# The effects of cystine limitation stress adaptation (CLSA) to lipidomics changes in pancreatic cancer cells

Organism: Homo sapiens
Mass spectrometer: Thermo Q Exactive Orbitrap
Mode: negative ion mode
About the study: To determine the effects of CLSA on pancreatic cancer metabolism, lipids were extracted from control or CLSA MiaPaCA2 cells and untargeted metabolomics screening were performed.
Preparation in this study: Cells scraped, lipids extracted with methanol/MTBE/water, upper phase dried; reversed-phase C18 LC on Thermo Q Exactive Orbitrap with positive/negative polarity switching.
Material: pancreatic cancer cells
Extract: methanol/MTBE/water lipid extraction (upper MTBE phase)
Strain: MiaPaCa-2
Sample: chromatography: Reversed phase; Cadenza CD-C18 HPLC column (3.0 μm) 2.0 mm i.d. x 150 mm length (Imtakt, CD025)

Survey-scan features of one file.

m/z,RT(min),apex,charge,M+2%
795.5638,14.50,9.5e4,-,-
289.1659,14.50,8.0e4,-,-
365.1461,14.50,6.4e4,-,-
365.0247,14.50,5.9e4,-,-
778.5086,14.54,1.2e5,1,-
868.5774,14.54,1.1e5,-,-
333.0183,14.54,7.8e4,-,-
159.0308,14.54,5.9e4,-,-
174.0861,14.54,5.8e4,-,-
533.0421,14.54,5.8e4,-,-
717.5228,14.58,5.7e5,1,-
155.0360,14.58,7.1e4,-,-
487.2186,14.58,6.8e4,-,-
536.3725,14.62,3.7e5,-,-
172.0989,14.62,7.2e4,-,-
335.1716,14.62,5.6e4,-,-
720.4862,14.67,2.8e5,1,-
694.4709,14.67,1.6e5,-,-
774.5340,14.67,1.5e5,-,-
605.2826,14.67,8.9e4,-,-
199.1347,14.67,6.7e4,-,-
575.2351,14.67,6.7e4,-,-
461.1659,14.67,6.6e4,-,-
289.0118,14.67,6.3e4,-,-
843.5656,14.67,5.7e4,-,-
341.1610,14.67,5.6e4,-,-
808.5395,14.73,5.1e5,-,-
397.3332,14.73,3.7e5,-,-
443.3387,14.73,3.2e5,-,-
796.5188,14.73,9.4e4,-,-
333.9386,14.73,8.0e4,-,-
203.0344,14.73,7.7e4,-,-
166.0518,14.73,5.6e4,-,-
834.5549,14.78,2.2e5,1,-
190.0154,14.78,6.9e4,-,-
819.5634,14.78,6.8e4,-,-
221.0672,14.78,6.5e4,-,-
307.0027,14.78,6.3e4,-,-
505.1918,14.83,8.6e4,-,-
255.1969,14.83,8.5e4,-,-
449.1666,14.83,6.6e4,-,-
559.2406,14.83,6.4e4,-,-
501.0362,14.83,6.3e4,-,-
339.0090,14.83,6.2e4,-,-
269.1760,14.83,5.5e4,-,-
383.3174,14.88,2.1e5,-,-
212.9998,14.88,7.3e4,-,-
551.0324,14.88,6.2e4,-,-
549.2181,14.88,5.8e4,-,-
297.1346,14.88,5.8e4,-,-
429.2138,14.88,5.8e4,-,-
395.1567,14.88,5.7e4,-,-
349.0132,14.88,5.6e4,-,-
746.5018,14.92,2.2e5,-,-
849.5195,14.92,1.7e5,-,-
487.0208,14.92,7.6e4,-,-
623.2948,14.92,6.5e4,-,-
255.1605,14.92,6.0e4,-,-
579.3038,14.97,6.0e4,-,-
754.5084,15.02,1.8e5,-,-
792.5455,15.02,1.6e5,1,-
183.1033,15.02,7.2e4,-,-
271.1916,15.02,7.1e4,-,-
211.1346,15.02,6.5e4,-,-
402.0070,15.02,6.2e4,-,-
417.1400,15.02,6.1e4,-,-
259.9361,15.02,5.9e4,-,-
411.3488,15.07,1.9e5,-,-
689.4807,15.07,1.1e5,-,-
417.2137,15.07,8.9e4,-,-
363.1303,15.07,8.8e4,-,-
845.5809,15.07,8.3e4,-,-
313.1661,15.07,6.2e4,-,-
224.9999,15.07,6.1e4,-,-
165.0566,15.07,5.7e4,-,-
794.5606,15.10,4.3e5,1,-
636.4639,15.10,2.3e5,-,-
297.2439,15.10,1.6e5,-,-
715.4617,15.10,1.5e5,-,-
669.4544,15.10,1.5e5,-,-
670.4578,15.10,1.2e5,-,-
781.5276,15.10,1.1e5,-,-
152.0362,15.10,9.0e4,-,-
385.1876,15.10,8.1e4,-,-
249.0983,15.10,7.9e4,-,-
351.0089,15.10,7.7e4,-,-
870.5922,15.10,7.6e4,-,-
879.5092,15.10,7.1e4,-,-
241.0335,15.10,7.0e4,-,-
159.9800,15.10,6.3e4,-,-
241.1813,15.10,5.9e4,-,-
888.5636,15.15,2.6e5,-,-
205.0724,15.15,1.0e5,-,-
577.2517,15.15,9.9e4,-,-
327.1454,15.15,8.0e4,-,-
230.0287,15.15,7.8e4,-,-
887.5114,15.15,7.3e4,-,-
545.2605,15.15,6.9e4,-,-
804.4873,15.19,1.8e5,-,-
846.5927,15.19,1.5e5,-,-
194.0830,15.19,9.9e4,-,-
844.9542,15.19,9.2e4,-,-
457.2088,15.19,6.7e4,-,-
494.9700,15.19,6.6e4,-,-
844.5777,15.24,1.4e5,-,-
277.1295,15.24,9.2e4,-,-
547.2760,15.24,6.9e4,-,-
371.0966,15.24,6.3e4,-,-
533.0422,15.24,6.1e4,-,-
774.5344,15.29,4.1e5,1,16
872.5507,15.29,3.7e5,1,-
880.5196,15.29,9.3e4,-,-
419.2293,15.29,7.4e4,-,-
607.2982,15.29,6.8e4,-,-
457.1710,15.29,6.1e4,-,-
796.5195,15.35,2.8e5,1,-
187.1347,15.35,8.0e4,-,-
263.0773,15.35,7.8e4,-,-
760.5547,15.35,7.5e4,-,-
257.0057,15.35,6.5e4,-,-
610.4484,15.40,2.2e5,-,-
898.5668,15.40,2.0e5,-,-
818.5596,15.40,1.9e5,-,-
783.5429,15.40,1.3e5,-,-
301.0933,15.40,1.1e5,-,-
754.5086,15.40,1.0e5,-,-
277.0931,15.40,7.9e4,-,-
346.1596,15.40,6.9e4,-,-
415.0217,15.40,6.6e4,-,-
545.2228,15.40,5.7e4,-,-
259.1551,15.40,5.7e4,-,-
376.1702,15.40,5.6e4,-,-
489.1980,15.44,1.3e5,-,-
465.1984,15.44,1.1e5,-,-
533.2238,15.44,1.1e5,-,-
319.0028,15.44,7.6e4,-,-
520.3775,15.48,6.2e5,1,-
494.2250,15.48,9.7e4,-,-
454.1937,15.48,9.3e4,-,-
593.2830,15.48,9.0e4,-,-
293.1762,15.48,7.6e4,-,-
563.2358,15.48,7.0e4,-,-
561.2191,15.48,6.9e4,-,-
551.2346,15.48,5.9e4,-,-
705.5230,15.53,4.5e5,-,-
748.5191,15.53,2.9e5,-,-
758.5392,15.53,1.8e5,-,-
230.9562,15.53,1.2e5,-,-
392.1568,15.53,1.1e5,-,-
451.1827,15.53,1.1e5,-,-
281.0257,15.53,9.1e4,-,-
378.1409,15.53,9.1e4,-,-
313.2388,15.53,8.8e4,-,-
364.1253,15.53,8.4e4,-,-
450.1985,15.53,7.9e4,-,-
335.0141,15.53,7.7e4,-,-
204.9738,15.59,5.2e5,-,-
779.4778,15.59,4.5e5,1,-
780.5240,15.59,3.8e5,-,-
144.9928,15.59,3.2e5,-,-
905.5254,15.59,3.1e5,-,-
782.5389,15.59,2.6e5,-,-
830.5013,15.59,2.3e5,-,-
746.5016,15.59,2.2e5,-,-
226.9954,15.59,2.1e5,-,-
784.4967,15.59,2.0e5,-,-
452.1781,15.59,1.9e5,-,-
159.9765,15.59,1.9e5,-,-
220.9686,15.59,1.8e5,-,-
408.1514,15.59,1.6e5,-,-
231.0514,15.59,1.6e5,-,-
436.1819,15.59,1.5e5,-,-
497.4218,15.59,1.5e5,-,-
766.5447,15.59,1.4e5,-,-
394.1362,15.59,1.4e5,-,-
380.1569,15.59,1.2e5,-,-
241.0723,15.59,1.2e5,-,-
396.1515,15.59,1.2e5,-,-
167.0722,15.59,1.2e5,-,-
189.0413,15.59,1.2e5,-,-
884.5713,15.59,1.1e5,-,-
226.9666,15.59,1.1e5,-,-
496.2039,15.59,1.1e5,-,-
452.9232,15.59,1.1e5,-,-
521.2242,15.59,1.0e5,-,-
523.2398,15.59,1.0e5,-,-
255.0265,15.59,1.0e5,-,-
611.2950,15.59,9.8e4,-,-
185.1191,15.59,9.6e4,-,-
331.1038,15.59,8.8e4,-,-
285.2074,15.59,8.8e4,-,-
274.1015,15.59,8.8e4,-,-
475.1818,15.59,8.7e4,-,-
621.2796,15.59,8.6e4,-,-
401.1073,15.59,8.6e4,-,-
609.2796,15.59,8.4e4,-,-
507.2453,15.59,8.0e4,-,-
257.9394,15.64,2.3e5,-,-
223.0205,15.64,1.3e5,-,-
764.5290,15.64,1.1e5,-,-
